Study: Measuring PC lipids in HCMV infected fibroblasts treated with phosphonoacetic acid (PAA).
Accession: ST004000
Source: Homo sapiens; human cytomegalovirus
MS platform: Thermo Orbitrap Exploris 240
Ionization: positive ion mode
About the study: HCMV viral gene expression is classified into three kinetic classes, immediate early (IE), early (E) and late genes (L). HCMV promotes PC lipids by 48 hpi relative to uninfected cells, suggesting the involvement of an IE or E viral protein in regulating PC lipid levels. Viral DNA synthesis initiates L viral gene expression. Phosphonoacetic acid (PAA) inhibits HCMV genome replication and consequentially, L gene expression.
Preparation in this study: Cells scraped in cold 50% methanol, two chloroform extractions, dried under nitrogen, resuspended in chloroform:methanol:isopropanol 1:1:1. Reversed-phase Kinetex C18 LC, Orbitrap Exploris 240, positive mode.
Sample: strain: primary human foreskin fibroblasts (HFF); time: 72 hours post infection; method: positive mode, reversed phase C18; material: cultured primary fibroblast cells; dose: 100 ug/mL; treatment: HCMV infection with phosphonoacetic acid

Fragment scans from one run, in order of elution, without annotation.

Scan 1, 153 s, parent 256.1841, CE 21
strong (>30%): 256.184
medium (5-30%): 194.009
weak (<5%): 80.948

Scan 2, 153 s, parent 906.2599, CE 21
strong (>30%): 203.085 355.070 356.070
medium (5-30%): 299.062 281.053 318.143 686.383 261.162 256.718 437.782 833.442 282.055 403.888 290.177

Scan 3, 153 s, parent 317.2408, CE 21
strong (>30%): 58.056 280.158

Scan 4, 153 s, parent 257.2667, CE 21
strong (>30%): 257.267
weak (<5%): 80.948 195.064

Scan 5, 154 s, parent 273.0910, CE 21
strong (>30%): 273.091
weak (<5%): 203.085

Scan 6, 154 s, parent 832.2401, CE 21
strong (>30%): 832.240 355.070
medium (5-30%): 299.062 415.037 359.029 281.052 341.018 239.095 221.085 149.046 541.377 285.010
weak (<5%): 225.042 334.340

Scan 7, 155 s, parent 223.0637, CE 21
strong (>30%): 223.064
medium (5-30%): 207.032 145.065

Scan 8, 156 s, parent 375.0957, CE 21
strong (>30%): 291.002 375.095 276.986

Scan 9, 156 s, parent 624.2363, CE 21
strong (>30%): 203.085 624.236 221.084
medium (5-30%): 369.123 239.096 295.103 535.266 225.043 378.089 70.084 392.002 198.927 189.978 80.948

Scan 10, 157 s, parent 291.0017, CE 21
strong (>30%): 221.153 291.001 276.986 184.160
medium (5-30%): 69.983 190.124

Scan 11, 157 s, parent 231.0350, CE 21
strong (>30%): 231.035 217.019 202.078
medium (5-30%): 201.024 203.084 199.189 187.009 74.949

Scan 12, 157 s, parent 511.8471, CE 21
strong (>30%): 200.002 292.354 499.481 420.727 228.121

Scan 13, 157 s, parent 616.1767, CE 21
strong (>30%): 616.177 202.078
medium (5-30%): 117.091 175.133 599.435 203.083 173.987 202.047 107.083 236.872 218.129

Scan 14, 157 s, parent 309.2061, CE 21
strong (>30%): 80.948 291.232 309.205
medium (5-30%): 243.148 162.038 166.157 86.987 85.014 170.908 134.063 129.070 294.180

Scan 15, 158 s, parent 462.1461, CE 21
strong (>30%): 60.081 69.634 159.347 60.751 153.531 169.275 237.506 119.520 56.540 55.270

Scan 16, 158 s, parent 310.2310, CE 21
strong (>30%): 310.231 207.186
medium (5-30%): 125.108 239.886 144.831

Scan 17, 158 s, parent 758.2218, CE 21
strong (>30%): 758.222 299.062
medium (5-30%): 415.037 281.051 429.089 355.071 359.029 503.108 149.045 221.085 225.044
weak (<5%): 239.095 341.018 252.733 108.068 497.304

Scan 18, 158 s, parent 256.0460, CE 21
strong (>30%): 256.046 194.009 202.078
medium (5-30%): 203.085 88.076

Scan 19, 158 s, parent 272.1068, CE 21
strong (>30%): 272.107
medium (5-30%): 250.989

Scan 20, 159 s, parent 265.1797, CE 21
strong (>30%): 202.078 265.179
medium (5-30%): 203.083 214.181 86.918

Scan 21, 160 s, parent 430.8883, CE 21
strong (>30%): 203.085
medium (5-30%): 430.889 98.984 124.895 208.954 220.934 109.021 276.942 64.922 65.053

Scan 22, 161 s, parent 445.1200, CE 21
strong (>30%): 359.029 445.118 96.922 429.090 341.019
medium (5-30%): 73.047 118.986 159.110 170.083 133.936

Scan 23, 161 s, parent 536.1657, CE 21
strong (>30%): 536.165 299.061 281.052 265.094 422.044 115.971 123.088 120.146 69.938

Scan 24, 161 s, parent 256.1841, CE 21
strong (>30%): 256.184
medium (5-30%): 194.009
weak (<5%): 57.070

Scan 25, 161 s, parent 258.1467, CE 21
strong (>30%): 226.217 98.927 104.874 255.161 101.138

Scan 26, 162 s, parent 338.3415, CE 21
strong (>30%): 338.342
medium (5-30%): 224.857 316.965 262.008 105.105 56.059 71.931 71.085

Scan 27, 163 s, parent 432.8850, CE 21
strong (>30%): 432.883 316.863 98.984 144.993 280.239 126.166 138.143 80.948

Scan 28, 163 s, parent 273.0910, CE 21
strong (>30%): 273.091
weak (<5%): 273.185 273.166 273.257 273.221

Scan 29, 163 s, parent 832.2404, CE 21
strong (>30%): 832.241 355.071
medium (5-30%): 203.086 299.062 281.051 415.037 429.088 221.084 149.045 239.095 225.044
weak (<5%): 359.031 295.104 205.765

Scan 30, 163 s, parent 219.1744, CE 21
strong (>30%): 219.174 203.085
weak (<5%): 78.946 68.095 199.893 166.217 66.088 178.914 63.921 193.083

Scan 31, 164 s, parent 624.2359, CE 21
strong (>30%): 624.236 295.101 225.044 221.085 270.760 348.360
medium (5-30%): 529.135 321.083 295.079 423.805

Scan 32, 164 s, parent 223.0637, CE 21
strong (>30%): 223.064 203.086
medium (5-30%): 149.023 143.843 164.921

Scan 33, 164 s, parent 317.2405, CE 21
strong (>30%): 203.085 299.162 102.128 266.224 98.869

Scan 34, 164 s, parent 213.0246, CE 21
strong (>30%): 202.077 201.024
medium (5-30%): 183.013 59.898 102.134

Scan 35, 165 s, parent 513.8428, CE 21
strong (>30%): 338.172 183.859 54.956 182.206 186.139 172.949

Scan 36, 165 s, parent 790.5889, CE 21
strong (>30%): 790.589 202.078
medium (5-30%): 203.085 175.133 117.091 570.767 379.849 85.984 497.843 362.674 155.937

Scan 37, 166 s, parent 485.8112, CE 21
strong (>30%): 100.992 471.796 175.054 248.845 293.900 87.061 78.040

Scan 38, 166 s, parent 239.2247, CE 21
strong (>30%): 102.128 202.078
medium (5-30%): 203.085 182.835 185.194

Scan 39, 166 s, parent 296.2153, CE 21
strong (>30%): 296.215 202.077 207.186
medium (5-30%): 125.107 290.110

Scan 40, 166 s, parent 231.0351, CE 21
strong (>30%): 202.078 231.035 217.019
medium (5-30%): 187.009 213.025 203.084 123.855 166.074 125.056 70.059 67.021 78.886

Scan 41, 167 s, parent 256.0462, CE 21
strong (>30%): 256.046 194.009
medium (5-30%): 88.076

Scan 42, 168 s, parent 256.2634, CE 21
strong (>30%): 256.263
weak (<5%): 194.009

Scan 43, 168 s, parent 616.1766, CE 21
strong (>30%): 616.176
medium (5-30%): 117.091 175.132 226.167 97.931

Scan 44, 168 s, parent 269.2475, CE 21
strong (>30%): 269.248
medium (5-30%): 153.177

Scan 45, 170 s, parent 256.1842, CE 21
strong (>30%): 256.184
medium (5-30%): 194.009
weak (<5%): 202.067 88.076

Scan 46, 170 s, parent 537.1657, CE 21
strong (>30%): 537.165 527.873 69.900 68.035 192.010 521.772 167.834 489.116 109.121

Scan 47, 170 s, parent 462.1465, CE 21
strong (>30%): 96.251 61.258 168.099 214.345 95.142 92.448 76.530

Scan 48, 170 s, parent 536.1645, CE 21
strong (>30%): 536.164 415.039 113.130 299.062 503.108 79.947 191.215 82.081 178.190 379.657 86.082 89.043 73.003

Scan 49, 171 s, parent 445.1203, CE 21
strong (>30%): 203.086 359.027 445.118
medium (5-30%): 149.045 319.131 102.009

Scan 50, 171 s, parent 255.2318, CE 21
strong (>30%): 203.086 194.010 255.232
medium (5-30%): 116.048 160.038 219.211 226.860

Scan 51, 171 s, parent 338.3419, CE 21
strong (>30%): 338.342
medium (5-30%): 101.997 161.847 335.189 107.965

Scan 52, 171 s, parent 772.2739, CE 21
strong (>30%): 277.305 406.355 229.207 184.072 319.881 157.944 118.882

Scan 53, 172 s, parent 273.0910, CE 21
strong (>30%): 273.091
weak (<5%): 273.185 273.221 273.258

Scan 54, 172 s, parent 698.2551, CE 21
strong (>30%): 698.255 221.085 295.103
medium (5-30%): 225.042 239.094 299.062 369.122 149.045 378.878 387.466 695.565 134.834 226.811 397.332 264.048 308.103 283.024

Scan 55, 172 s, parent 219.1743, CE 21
strong (>30%): 219.174
weak (<5%): 169.184 177.091

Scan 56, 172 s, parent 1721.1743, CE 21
strong (>30%): 1300.424 1148.593

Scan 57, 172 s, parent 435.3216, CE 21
strong (>30%): 98.984 67.032 428.694 61.981 92.101 176.911

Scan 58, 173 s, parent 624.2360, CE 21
strong (>30%): 624.237 221.085 239.096 295.104 252.205 225.043 464.735 269.792 88.916 94.865 175.793 320.225 198.049 79.998

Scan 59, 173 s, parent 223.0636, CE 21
strong (>30%): 223.064
medium (5-30%): 207.033 149.023 204.013 126.837

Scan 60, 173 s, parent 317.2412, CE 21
strong (>30%): 203.086 299.162
medium (5-30%): 102.128 262.148 136.887 64.960
